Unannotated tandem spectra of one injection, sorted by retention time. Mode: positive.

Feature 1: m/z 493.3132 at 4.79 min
#mass,RA [%]
123.0672,13
195.1766,9
209.1813,8
227.1046,10
267.1640,13
269.2249,16
287.2183,21
301.1719,8
305.3051,8
313.0716,8
325.2204,10
327.2363,12
329.3655,14
343.2362,21
345.2510,13
361.3302,10
365.2370,11
388.8667,8
399.3326,16
401.3069,16
403.3735,12
405.2458,18
415.3718,11
417.4011,31
419.3664,31
433.4395,10
435.2459,100
436.0983,8
447.4953,11
455.3884,8
457.3376,15
458.3438,8
461.3387,21
475.2579,86
476.3039,19
484.2894,8

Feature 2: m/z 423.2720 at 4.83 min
#mass,RA [%]
123.0626,4
137.0890,3
213.0804,9
215.1268,7
237.1283,4
253.2206,4
309.1440,3
311.2293,3
323.2166,3
329.2235,10
335.3005,4
347.1686,100
349.1754,4
359.2481,3
361.2112,4
363.2812,14
364.3580,5
365.2699,51
377.3215,6
387.4307,4
388.3066,3
391.2247,7
405.2309,39
406.2302,6
414.8766,4

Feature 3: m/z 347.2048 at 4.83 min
#mass,RA [%]
97.9204,6
102.0907,8
108.0448,8
113.0600,17
115.0492,8
123.0800,19
123.1164,10
137.0947,11
150.8149,7
175.1121,11
179.0667,7
180.1395,6
191.1068,8
219.1368,15
237.7617,8
243.1325,58
268.8296,7
270.1671,7
275.1590,100
287.1599,48
303.1245,20
315.0811,9
315.1651,17
318.8627,7
321.1360,23
329.1391,16
329.2144,13

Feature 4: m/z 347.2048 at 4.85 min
#mass,RA [%]
123.1108,5
138.1516,5
169.0158,13
175.1056,4
181.1729,5
183.1150,5
197.2169,9
201.1916,6
209.1671,5
210.2008,6
215.1974,5
216.1066,6
219.2162,11
231.2748,4
234.2326,4
238.1848,5
241.9559,5
243.2699,11
253.2900,6
257.2753,6
269.2471,4
270.1284,16
271.1905,5
275.0081,18
275.7798,7
289.3350,17
301.3505,14
302.3138,7
303.2499,14
305.1995,4
311.3711,12
315.2602,66
319.3625,7
329.2781,100
330.3630,39
332.6872,5

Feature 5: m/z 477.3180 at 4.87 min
#mass,RA [%]
102.1278,39
123.0416,55
137.0570,41
139.0725,10
151.0725,34
179.0686,9
181.0834,34
183.0628,22
195.0987,49
197.0781,43
197.1145,20
209.1146,10
211.0936,27
211.1300,9
213.1096,13
227.1240,10
239.1253,14
253.1408,20
255.1201,96
255.1576,13
265.1777,18
269.1358,46
269.1716,10
271.1015,36
271.1511,36
285.1149,13
285.1225,13
285.1666,23
295.1877,100
311.1825,12
313.1625,18
327.1772,9
329.1572,38
345.1270,10
345.1885,18
403.2048,17

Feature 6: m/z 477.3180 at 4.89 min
#mass,RA [%]
123.0537,18
137.0407,14
139.0586,10
195.1659,19
197.0324,20
211.0780,25
213.0464,14
251.1859,16
253.1508,13
255.1618,67
267.2456,11
269.1278,43
271.1151,73
285.1821,30
295.1998,49
311.2372,11
313.1469,14
327.2634,11
329.2821,49
345.2933,57
347.3962,10
367.2741,20
383.2684,35
385.2866,16
387.3692,10
389.3311,13
401.2675,35
403.3043,88
417.2748,24
419.2858,21
427.3934,10
442.3478,11
443.3500,14
445.3029,68
459.3589,93
460.2171,100

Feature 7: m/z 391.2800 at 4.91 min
#mass,RA [%]
113.0378,38
148.9879,83
167.0105,15
221.2162,6
247.1701,4
253.2166,4
261.1573,19
265.2177,6
277.3264,3
279.1596,100
287.2632,4
328.2877,3
331.2526,6
333.2461,8
338.3022,4
345.2726,4
347.2982,10
355.2241,3
356.1973,4
359.2385,9
373.2238,39
374.1878,15

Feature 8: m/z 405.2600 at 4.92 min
#mass,RA [%]
92.9439,37
106.9145,49
115.0757,62
123.0804,100
137.0563,47
140.1427,54
167.1051,74
174.0234,46
181.0840,63
185.1271,38
197.1127,50
213.0800,44
225.8995,45

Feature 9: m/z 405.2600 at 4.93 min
#mass,RA [%]
123.1594,5
127.0243,4
210.9722,6
219.1210,6
231.1411,4
246.9916,4
255.2155,9
257.2367,8
273.2041,8
277.7186,4
291.2358,4
292.1988,20
303.2485,4
304.1798,100
305.0648,6
311.0656,5
321.2228,4
323.2341,5
328.3343,7
329.2238,8
331.2715,10
341.3411,7
342.2112,9
345.3299,17
347.3275,27
359.3777,6
360.2988,5
361.3213,9
363.0008,9
369.3443,14
370.2286,10
373.2828,21
375.7245,4
377.0611,5
387.2180,86
388.1920,55

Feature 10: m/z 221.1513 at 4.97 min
#mass,RA [%]
123.1615,8
125.0286,5
137.1119,3
149.1140,8
151.1357,23
161.1490,42
163.1570,14
165.0982,5
171.0493,7
175.1934,13
177.1981,5
179.1308,29
185.1525,5
193.1317,11
203.1455,100
204.1495,4

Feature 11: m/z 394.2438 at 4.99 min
#mass,RA [%]
99.0442,3
135.0806,12
209.1171,100
282.2037,3
292.2023,6
376.2600,8

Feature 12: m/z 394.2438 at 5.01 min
#mass,RA [%]
97.1255,3
99.0677,4
113.1339,3
141.1656,3
209.1367,17
294.0124,4
334.3880,3
359.2136,4
362.2810,5
376.3839,21
377.2559,100
378.0724,4

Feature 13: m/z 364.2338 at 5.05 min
#mass,RA [%]
95.1056,6
97.0864,8
99.0777,18
107.1110,5
111.0837,11
113.1031,24
115.1383,14
123.0833,21
136.9229,9
140.9927,5
157.0718,7
167.1090,12
169.0994,7
171.1586,17
203.1364,5
221.1995,5
229.1370,7
247.2842,11
248.3015,19
251.1075,5
271.1837,6
277.2214,5
283.2200,10
290.2791,17
291.1967,6
292.2494,13
301.1853,13
304.2616,13
313.3050,6
319.3160,20
322.3452,6
323.2655,5
329.1408,36
332.2076,19
346.2075,100
347.1849,61

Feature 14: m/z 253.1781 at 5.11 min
#mass,RA [%]
123.0925,4
151.0391,8
183.1111,100
193.1277,5
195.1307,8
207.0712,6
211.2666,3
217.1831,7
221.1654,21
235.1258,77
235.7626,6

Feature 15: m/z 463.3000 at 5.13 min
#mass,RA [%]
197.1930,3
255.1707,5
257.1213,4
305.1278,4
345.2356,3
351.3947,5
359.2563,8
369.2926,9
375.2344,6
376.3599,11
387.3195,10
389.3188,5
401.2959,8
403.2492,8
405.2763,34
423.0961,3
427.3109,4
428.3356,5
431.1735,26
433.3065,9
445.3375,44
446.1707,100
454.5006,5

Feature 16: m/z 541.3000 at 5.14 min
#mass,RA [%]
151.0728,7
163.0728,64
165.0884,8
177.0884,6
195.0989,100
207.0988,13
209.1145,6
239.1253,66
241.1406,5
271.1516,15
283.1516,7
315.1778,5
541.2968,7

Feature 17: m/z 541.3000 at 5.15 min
#mass,RA [%]
163.0721,3
195.0883,5
239.1208,13
271.1392,11
315.1761,21
477.3856,6
508.6215,3
509.3625,100

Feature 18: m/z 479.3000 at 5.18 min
#mass,RA [%]
123.0049,6
137.1021,7
155.0069,13
236.2720,6
251.1118,6
257.1909,6
273.2487,6
291.2064,8
292.2244,6
307.2319,6
309.0882,6
337.1906,6
349.4271,8
355.4024,6
359.2751,8
363.3500,6
367.3030,8
369.3005,6
385.4269,29
392.3656,6
403.2313,47
405.2863,15
407.1519,7
419.3149,21
421.2622,74
434.2383,9
435.2534,10
443.3698,11
444.2141,8
447.2789,30
450.4465,7
460.7538,14
461.4174,100
462.3567,22
471.4597,9
479.3020,46

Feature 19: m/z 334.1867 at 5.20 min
#mass,RA [%]
97.0464,28
99.1192,9
101.0580,28
109.0498,12
111.0743,8
113.0135,21
115.0296,22
123.0845,9
125.0642,8
127.0538,11
131.0860,7
139.1543,7
149.1235,21
155.0856,10
157.1924,14
167.0708,20
169.1043,16
171.1557,30
183.0831,9
185.2132,6
204.2145,6
211.1241,6
220.0974,6
241.1040,6
257.1587,7
259.2542,6
263.2320,6
271.2221,14
274.1835,14
288.2685,5
299.1225,38
302.2026,13
315.2302,6
316.2631,78
317.1863,100
319.2285,6

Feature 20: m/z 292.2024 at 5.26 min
#mass,RA [%]
113.0903,6
123.1135,5
131.1570,16
143.0800,6
162.1436,4
166.1905,4
169.2022,5
176.1985,5
177.2105,4
187.2002,5
191.1208,4
194.1429,4
204.2610,4
209.1768,90
216.1126,5
218.1194,15
221.1730,82
222.2571,28
229.2344,4
230.0648,5
232.2111,11
234.1761,6
235.1877,5
236.1925,4
246.2963,6
248.2523,3
250.2921,7
251.0261,7
254.2593,5
255.2767,4
256.2651,13
257.1576,9
260.2337,12
264.3053,8
274.2320,100
275.1390,59

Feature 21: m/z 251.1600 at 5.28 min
#mass,RA [%]
85.1119,4
109.1245,3
113.1149,5
121.1549,3
123.0796,32
147.0976,3
149.0976,5
151.0954,44
159.1549,4
167.1178,7
175.0719,8
177.1170,5
181.1263,4
187.1892,9
191.1117,13
193.1134,11
195.0405,6
205.2142,14
207.1700,5
209.1494,25
215.1496,17
219.1397,5
221.1529,15
223.1583,6
233.1683,100
234.1054,4

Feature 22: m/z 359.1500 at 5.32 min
#mass,RA [%]
91.0580,18
97.0375,10
105.0633,4
109.1334,3
127.0536,25
145.0507,13
195.1130,3
201.0242,4
219.0700,7
231.0914,8
249.0869,32
251.1278,100
267.1229,55
327.1819,4
341.1919,46
342.2110,3

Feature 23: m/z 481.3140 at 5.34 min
#mass,RA [%]
123.0899,4
157.0334,9
181.1526,6
215.0484,10
351.2534,4
367.3329,4
369.2469,5
371.2668,9
387.2590,7
405.2286,100
407.2044,4
421.2950,12
423.2450,62
449.2471,8
463.2572,16
464.3375,5

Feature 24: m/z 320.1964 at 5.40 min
#mass,RA [%]
99.0973,7
115.1521,5
123.0749,5
125.1264,7
139.0682,7
143.1104,5
157.0593,6
163.1551,3
181.1145,4
185.1429,6
195.1136,11
203.1768,4
227.0166,13
235.1444,3
236.1831,5
237.1239,34
243.2944,4
245.0873,9
246.1462,12
253.3033,3
257.1898,4
262.2291,4
267.1562,4
275.1698,8
285.2018,9
288.2143,4
301.2263,10
302.1830,100
303.1778,68

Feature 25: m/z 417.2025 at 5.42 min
#mass,RA [%]
181.1740,5
195.2137,8
197.2183,9
211.1173,12
213.1522,8
216.0984,5
225.1608,6
227.0467,5
251.1451,6
255.1825,15
267.2392,5
269.2023,11
285.2986,7
287.1673,6
297.2006,7
311.2319,6
315.2052,15
325.2004,6
329.1760,42
339.3100,6
343.2508,8
345.1649,6
347.2740,18
356.3664,8
357.2076,9
359.0037,9
369.3004,8
371.2590,10
381.3452,15
382.3905,12
383.3638,7
385.2927,34
387.2689,8
398.3815,17
399.2600,100
400.2729,30

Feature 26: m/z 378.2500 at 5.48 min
#mass,RA [%]
97.0983,10
99.1126,15
113.0923,13
115.1317,10
123.1217,9
125.0637,5
129.1202,4
132.1451,3
139.0818,7
155.1927,4
157.0815,20
157.9557,3
159.1485,5
171.1578,4
184.9516,3
211.2404,4
221.1772,4
223.1546,4
243.2394,5
248.2698,16
276.2607,5
292.3188,56
293.3296,6
294.3048,5
315.3101,5
318.3313,5
320.3465,6
332.2534,6
333.2805,6
334.3272,3
343.2255,19
345.2888,4
346.2199,15
359.3672,5
360.3062,83
361.2198,100

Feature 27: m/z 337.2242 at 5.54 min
#mass,RA [%]
123.0683,4
179.1346,3
265.2282,4
277.2065,7
279.2451,7
291.1684,7
292.2077,35
301.2162,4
305.1657,19
319.1889,37
320.2080,100

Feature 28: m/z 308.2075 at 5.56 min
#mass,RA [%]
179.2262,4
180.1882,7
204.2190,3
220.1894,6
236.1866,5
248.1606,11
262.3245,4
266.2855,5
276.3199,9
290.2477,100
291.2513,22

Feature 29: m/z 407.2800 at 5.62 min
#mass,RA [%]
88.0687,41
123.1368,9
179.1702,4
253.2328,4
265.2063,6
277.3277,4
289.2008,4
292.3001,5
293.3404,7
303.2690,5
304.2980,75
305.1820,90
306.2605,4
307.2885,5
319.3475,6
320.3421,18
323.2632,4
331.3440,4
333.3319,7
334.3329,22
335.2505,7
343.2719,4
347.3223,50
348.2749,4
349.2283,19
361.2341,12
362.3110,7
363.2515,9
366.3700,4
371.2830,13
372.3830,20
375.2282,20
376.3375,5
388.3534,16
389.2979,100
390.3135,34

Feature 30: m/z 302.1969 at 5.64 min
#mass,RA [%]
102.1263,5
113.1044,5
123.1664,4
141.1588,3
157.0659,11
167.1261,7
185.1906,4
186.1165,7
225.1858,5
227.2065,13
228.1960,4
239.2485,6
242.2670,5
246.2346,24
251.8358,6
267.1966,24
270.2743,9
275.1956,32
284.2760,29
285.1781,100

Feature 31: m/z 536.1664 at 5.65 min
#mass,RA [%]
149.0450,50
167.0555,16
221.0842,10
223.0636,10
225.0431,3
239.0950,6
281.0514,57
299.0620,100
309.2033,5
326.9654,4
341.0180,8
344.9766,21
359.0288,16
415.0368,44
503.1086,4

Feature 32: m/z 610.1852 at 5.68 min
#mass,RA [%]
149.0450,17
167.0556,5
221.0843,24
239.0949,16
281.0514,12
285.0098,28
299.0620,21
344.9765,5
355.0702,100
400.9850,10
415.0370,10
418.9956,8

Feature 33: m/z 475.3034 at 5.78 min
#mass,RA [%]
123.1236,13
197.0894,12
211.0672,10
213.1508,10
255.1249,11
269.1656,12
271.1358,19
283.1439,9
285.1908,20
303.1521,11
311.2402,8
313.1328,10
327.2702,16
329.2552,10
335.3117,13
343.2204,13
345.2061,25
355.2605,8
361.3193,8
363.3266,9
371.1756,11
387.3065,46
399.4134,8
401.2196,35
411.1998,9
415.2055,23
417.2112,38
427.3608,10
429.3108,12
431.2587,10
439.3603,19
440.2393,33
443.1555,62
457.2404,100
458.3356,51
467.0965,19

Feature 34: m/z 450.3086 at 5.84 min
#mass,RA [%]
157.0045,3
292.3035,4
374.3436,4
387.3586,3
390.2201,4
391.3454,18
392.3394,100
393.2641,4
405.3722,3
415.3808,6
418.3776,4
432.3328,15
433.3511,13

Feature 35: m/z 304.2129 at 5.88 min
#mass,RA [%]
97.0648,4
97.9911,4
111.0804,4
113.0598,14
121.1020,5
123.0806,4
127.0746,4
137.0958,5
148.0251,100
149.0599,5
176.0717,3
211.1329,9
220.1080,9
220.1449,10
221.1280,11
228.1456,4
233.1510,34
234.1545,48
248.1278,4
277.1826,10
286.1829,7

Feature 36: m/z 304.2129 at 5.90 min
#mass,RA [%]
109.0866,7
111.1507,8
113.1016,15
123.1149,4
125.0926,11
126.9998,10
129.1137,4
135.9980,5
139.0298,6
148.0361,36
151.1631,6
153.1462,5
157.1362,5
159.0410,5
169.1458,27
181.1590,6
185.0766,10
188.1288,9
211.0829,89
211.9402,5
219.2333,4
220.2709,8
229.1741,4
230.1588,5
231.1641,9
232.1261,5
233.1628,22
234.2039,31
237.0953,15
246.2625,5
251.2123,28
261.2582,6
269.1939,28
272.2882,14
286.1933,76
287.1892,100

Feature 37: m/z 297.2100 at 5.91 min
#mass,RA [%]
102.0915,36
112.0395,8
152.1072,3
195.1109,10
196.0968,100
223.1331,4
227.1254,6
233.1511,9
253.1911,39
265.1770,11
279.1579,6
279.1935,3
279.2304,3

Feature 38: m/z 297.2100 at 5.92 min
#mass,RA [%]
102.0816,9
195.1996,6
196.0853,100
219.2485,3
227.1219,3
237.1742,6
251.1802,4
253.1934,25
261.1760,6
265.1859,43
279.1966,38

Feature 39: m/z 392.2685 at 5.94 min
#mass,RA [%]
223.1545,3
289.2021,43
290.2057,30
292.2021,29
307.2129,100
308.2161,74
373.2598,31
374.2632,36
392.2737,56

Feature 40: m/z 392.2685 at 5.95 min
#mass,RA [%]
289.2616,23
290.2683,12
292.2189,100
292.8460,6
307.2640,11
308.2619,6
373.3241,62
374.3440,42

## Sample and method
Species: Homo sapiens
Instrument: LTQ Orbitrap Velos
Study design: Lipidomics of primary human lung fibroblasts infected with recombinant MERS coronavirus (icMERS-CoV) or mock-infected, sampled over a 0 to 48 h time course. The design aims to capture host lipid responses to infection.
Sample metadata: material: primary lung fibroblasts; treatment: icMERS-CoV infection; time: 12 h; method: lipidomics LC-MS/MS, HSST3 column, positive mode
Data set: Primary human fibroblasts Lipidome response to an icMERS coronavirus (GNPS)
